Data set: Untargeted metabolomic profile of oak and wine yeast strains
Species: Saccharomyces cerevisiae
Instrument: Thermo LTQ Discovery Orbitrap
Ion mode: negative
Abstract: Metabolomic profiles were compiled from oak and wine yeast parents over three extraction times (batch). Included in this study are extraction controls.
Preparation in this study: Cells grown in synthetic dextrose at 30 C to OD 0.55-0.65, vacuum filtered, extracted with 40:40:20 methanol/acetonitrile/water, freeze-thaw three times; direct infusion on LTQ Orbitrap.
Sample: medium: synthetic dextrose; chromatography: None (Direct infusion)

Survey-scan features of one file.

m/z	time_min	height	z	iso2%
655.696	0.64	2.8e5	-	-
655.599	0.64	2.5e5	-	-
655.645	0.64	1.9e5	-	-
163.989	0.64	8.5e4	-	-
655.290	0.64	6.8e4	-	-
72.860	0.64	6.7e4	-	-
72.869	0.64	6.7e4	-	-
656.075	0.65	3.6e5	-	-
656.652	0.65	2.6e5	-	-
164.117	0.65	6.3e4	-	-
164.012	0.66	6.6e4	-	-
656.488	0.67	3.0e5	-	-
656.744	0.67	2.2e5	-	-
72.966	0.67	6.5e4	-	-
164.171	0.67	5.3e4	-	-
119.035	0.67	3.8e4	-	-
570.920	0.67	2.9e4	-	-
163.980	0.68	8.9e4	-	-
72.879	0.68	6.7e4	-	-
326.548	0.68	5.7e4	-	-
326.569	0.68	2.3e5	-	-
655.795	0.69	2.3e5	-	-
164.017	0.69	1.0e5	-	-
72.878	0.69	5.1e4	-	-
656.233	0.70	2.7e5	-	-
195.741	0.70	2.6e4	-	-
164.144	0.72	6.2e4	-	-
656.740	0.72	1.4e5	-	-
